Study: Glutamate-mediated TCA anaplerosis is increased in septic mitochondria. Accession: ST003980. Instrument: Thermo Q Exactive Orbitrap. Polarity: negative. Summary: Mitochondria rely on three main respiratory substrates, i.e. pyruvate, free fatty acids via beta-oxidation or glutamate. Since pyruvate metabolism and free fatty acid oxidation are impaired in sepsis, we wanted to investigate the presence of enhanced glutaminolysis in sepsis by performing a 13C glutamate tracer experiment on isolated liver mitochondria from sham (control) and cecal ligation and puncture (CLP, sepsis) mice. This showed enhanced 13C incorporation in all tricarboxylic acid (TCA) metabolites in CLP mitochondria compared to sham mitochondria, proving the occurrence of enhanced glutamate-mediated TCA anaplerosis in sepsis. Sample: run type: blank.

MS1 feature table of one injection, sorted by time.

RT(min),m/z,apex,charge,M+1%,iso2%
28.93,409.308,6.4e5,1,29,-
28.93,403.298,1.6e5,-,-,-
28.93,109.066,1.2e5,-,-,-
28.94,347.235,2.3e6,1,22,2
28.94,194.119,8.3e5,1,12,-
28.94,337.287,3.5e5,1,22,-
28.94,463.319,2.1e5,-,-,-
28.94,429.239,1.3e5,-,-,-
28.94,184.135,1.3e5,-,-,-
28.95,255.227,7.8e5,-,-,-
28.95,338.271,6.2e5,1,23,-
28.95,263.166,2.9e5,-,-,-
28.96,417.335,2.5e5,1,34,-
28.97,349.250,1.7e5,-,-,-
28.98,297.112,6.0e5,-,-,-
28.98,393.219,2.4e5,1,31,-
28.98,212.071,1.2e5,-,-,-
28.99,358.261,7.5e5,1,20,-
28.99,227.214,7.4e5,1,15,-
28.99,220.135,3.6e5,-,-,-
28.99,296.224,2.2e5,-,-,-
28.99,298.240,1.7e5,-,-,-
28.99,334.216,1.3e5,-,-,-
28.99,173.938,1.2e5,-,-,-
29.00,313.079,1.4e6,1,6,16
29.00,297.048,3.7e5,-,-,-
29.00,91.022,2.8e5,-,-,-
29.00,314.079,2.5e5,-,-,-
29.00,287.235,2.3e5,-,-,-
29.00,237.150,1.2e5,-,-,-
29.01,371.329,2.0e6,1,26,-
29.01,281.135,1.6e5,-,-,-
29.01,85.030,1.3e5,-,-,-
29.02,283.138,7.3e5,1,17,-
29.04,285.208,9.1e5,1,18,7
29.04,352.250,4.9e5,1,25,-
29.04,254.250,2.7e5,-,-,-
29.04,443.318,1.6e5,-,-,-
29.05,257.132,6.9e5,-,-,-
29.05,149.061,4.5e5,-,-,-
29.05,441.371,4.2e5,1,29,-
29.05,220.147,3.1e5,-,-,-
29.05,477.397,2.8e5,1,40,-
29.05,287.224,2.5e5,-,-,-
29.05,354.266,2.3e5,-,-,-
29.05,259.129,2.0e5,-,-,-
29.05,313.214,1.9e5,-,-,-
29.05,213.075,1.4e5,-,-,-
29.05,303.159,1.3e5,-,-,-
29.05,593.491,1.1e5,-,-,-
29.06,238.146,5.4e5,1,17,-
29.06,302.234,4.4e5,-,-,-
29.08,129.092,1.9e5,-,-,-
29.09,358.239,2.6e6,1,27,2
29.09,267.197,1.3e5,-,-,-
29.10,213.075,1.4e5,-,-,-
29.10,413.303,1.2e5,-,-,-
29.11,353.282,2.8e5,-,-,-
29.11,229.182,2.1e5,-,-,-
29.11,311.198,2.1e5,-,-,-
29.12,383.256,1.9e6,1,20,-
29.12,419.233,2.9e5,-,-,-
29.12,359.085,2.9e5,-,-,-
29.12,387.243,2.3e5,-,-,-
29.12,401.303,1.3e5,-,-,-
29.12,254.214,1.3e5,-,-,-
29.12,367.214,1.3e5,-,-,-
29.13,128.108,1.9e6,1,8,-
29.13,222.151,1.3e6,1,14,-
29.13,607.507,1.6e5,-,-,-
29.13,268.229,1.6e5,-,-,-
29.13,328.250,1.5e5,-,-,-
29.13,453.332,1.2e5,-,-,-
29.14,315.255,8.0e5,1,21,-
29.14,361.250,3.3e5,1,20,-
29.15,264.198,1.9e5,-,-,-
29.16,393.295,1.2e5,-,-,-
29.17,355.309,2.7e5,1,24,-
29.17,415.330,2.4e5,-,-,-
29.17,243.197,1.7e5,-,-,-
29.18,255.228,4.2e5,-,-,-
29.19,272.224,2.8e5,1,23,-
29.19,270.208,2.2e5,-,-,-
29.19,213.075,1.8e5,-,-,-
29.19,306.208,1.8e5,-,-,-
29.19,198.187,1.2e5,-,-,-
29.20,343.297,1.3e5,-,-,-
29.22,326.234,7.0e5,1,22,-
29.22,423.324,6.4e5,1,27,-
29.22,371.245,1.8e5,-,-,-
29.22,212.071,1.2e5,-,-,-
29.23,266.213,5.7e5,-,-,-
29.23,365.282,3.4e5,1,27,-
29.23,143.992,1.5e5,-,-,-
29.24,233.155,2.7e6,-,-,-
29.24,251.166,4.1e5,1,16,-
29.25,246.982,1.6e5,-,-,-
29.26,354.266,3.6e5,1,24,-
29.26,268.193,2.1e5,-,-,-
29.26,255.243,2.0e5,-,-,-
